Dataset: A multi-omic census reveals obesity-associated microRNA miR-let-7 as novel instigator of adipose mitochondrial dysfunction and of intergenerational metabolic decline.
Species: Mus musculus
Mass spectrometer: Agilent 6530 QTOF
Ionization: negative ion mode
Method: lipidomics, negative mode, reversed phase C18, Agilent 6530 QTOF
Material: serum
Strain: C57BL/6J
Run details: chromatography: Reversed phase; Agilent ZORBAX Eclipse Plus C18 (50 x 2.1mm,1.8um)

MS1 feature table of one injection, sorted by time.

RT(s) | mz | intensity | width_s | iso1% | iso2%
822 | 319.232 | 1.6e3 | 4 | - | -
822 | 538.025 | 1.2e3 | 36 | - | -
822 | 285.034 | 1.1e3 | 6 | - | -
823 | 1037.018 | 2.6e3 | 117 | - | -
823 | 611.006 | 2.4e3 | 3 | - | -
823 | 303.000 | 1.3e3 | 17 | - | -
823 | 219.005 | 1.1e3 | 13 | - | -
823 | 174.006 | 1.1e3 | 4 | - | -
823 | 382.130 | 1.2e3 | 6 | - | -
824 | 241.092 | 1.6e3 | 4 | - | -
824 | 101.017 | 1.6e3 | 4 | - | -
824 | 745.024 | 1.6e3 | 4 | - | -
824 | 464.136 | 1.6e3 | 35 | - | -
824 | 793.016 | 1.2e3 | 76 | - | -
824 | 363.132 | 1.1e3 | 10 | - | -
824 | 203.031 | 2.2e3 | 47 | - | -
824 | 1094.986 | 1.4e3 | 122 | - | -
824 | 241.095 | 1.4e3 | 16 | - | -
824 | 1201.024 | 1.3e3 | 38 | - | -
825 | 359.186 | 1.2e3 | 8 | - | -
825 | 373.198 | 1.2e3 | 2 | - | -
825 | 226.983 | 1.2e3 | 3 | - | -
825 | 1176.987 | 1.1e3 | 25 | - | -
826 | 367.027 | 1.3e3 | 12 | - | -
826 | 423.123 | 1.2e3 | 7 | - | -
826 | 181.068 | 1.1e3 | 4 | - | -
826 | 289.024 | 1.5e3 | 3 | - | -
826 | 1031.012 | 1.4e3 | 29 | - | -
826 | 949.012 | 1.3e3 | 34 | - | -
826 | 309.169 | 1.1e3 | 4 | - | -
826 | 774.004 | 1.1e3 | 9 | - | -
827 | 529.004 | 2.4e3 | 4 | - | -
827 | 410.316 | 1.4e3 | 3 | - | -
827 | 370.017 | 1.1e3 | 11 | - | -
827 | 283.033 | 3.2e3 | 23 | - | -
827 | 113.071 | 3.1e3 | 6 | - | -
827 | 244.983 | 1.1e3 | 16 | - | -
827 | 939.006 | 1.1e3 | 11 | - | -
828 | 520.965 | 2.4e3 | 6 | - | -
828 | 303.000 | 1.2e3 | 4 | - | -
828 | 137.031 | 1.1e3 | 3 | - | -
828 | 483.127 | 1.1e3 | 5 | - | -
828 | 410.312 | 1.2e3 | 21 | - | -
828 | 363.985 | 1.1e3 | 30 | - | -
829 | 179.060 | 1.4e3 | 15 | - | -
829 | 422.992 | 1.3e3 | 33 | - | -
829 | 457.001 | 1.4e3 | 9 | - | -
829 | 241.090 | 1.2e3 | 6 | - | -
829 | 327.112 | 1.2e3 | 10 | - | -
829 | 676.991 | 1.1e3 | 4 | - | -
830 | 382.133 | 1.3e3 | 14 | - | -
830 | 200.972 | 1.3e3 | 35 | - | -
831 | 325.179 | 1.4e3 | 5 | - | -
831 | 527.992 | 1.3e3 | 27 | - | -
831 | 882.019 | 1.1e3 | 29 | - | -
831 | 529.008 | 2.4e3 | 4 | - | -
831 | 218.007 | 2.1e3 | 4 | - | -
831 | 504.999 | 1.9e3 | 10 | - | -
831 | 745.032 | 1.5e3 | 4 | - | -
831 | 195.079 | 1.2e3 | 3 | - | -
832 | 309.173 | 1.1e3 | 3 | - | -
832 | 181.066 | 1.1e3 | 6 | - | -
832 | 403.119 | 1.1e3 | 2 | - | -
833 | 938.998 | 1.3e3 | 6 | - | -
833 | 520.907 | 1.2e3 | 4 | - | -
833 | 356.968 | 1.2e3 | 6 | - | -
833 | 448.027 | 1.1e3 | 14 | - | -
834 | 650.016 | 1.3e3 | 37 | - | -
834 | 1183.009 | 1.3e3 | 39 | - | -
834 | 630.000 | 1.1e3 | 19 | - | -
834 | 225.025 | 2.2e3 | 12 | - | -
834 | 930.999 | 1.1e3 | 4 | - | -
835 | 693.004 | 2.5e3 | 66 | - | -
835 | 270.089 | 1.3e3 | 9 | - | -
835 | 373.200 | 1.3e3 | 20 | - | -
836 | 217.122 | 1.6e3 | 10 | - | -
836 | 309.175 | 1.4e3 | 5 | - | -
836 | 568.996 | 1.2e3 | 10 | - | -
836 | 404.992 | 1.2e3 | 33 | - | -
837 | 225.027 | 2.0e3 | 3 | - | -
837 | 624.972 | 1.2e3 | 14 | - | -
838 | 486.988 | 1.4e3 | 34 | - | -
838 | 774.000 | 1.2e3 | 17 | - | -
838 | 221.002 | 1.1e3 | 8 | - | -
839 | 100.997 | 2.5e3 | 11 | - | -
839 | 225.995 | 2.1e3 | 25 | - | -
839 | 977.016 | 1.6e3 | 25 | - | -
839 | 212.100 | 1.1e3 | 10 | - | -
839 | 174.001 | 1.1e3 | 19 | - | -
839 | 159.076 | 3.0e3 | 21 | - | -
839 | 529.006 | 2.5e3 | 9 | - | -
839 | 456.998 | 1.6e3 | 18 | - | -
839 | 139.008 | 1.6e3 | 12 | - | -
839 | 1085.031 | 1.1e3 | 28 | - | -
840 | 520.968 | 2.3e3 | 15 | - | -
840 | 307.998 | 2.1e3 | 9 | - | -
840 | 504.997 | 1.9e3 | 24 | - | -
840 | 620.026 | 1.3e3 | 54 | - | -
840 | 551.216 | 2.9e3 | 11 | - | -
840 | 611.003 | 2.7e3 | 22 | - | -
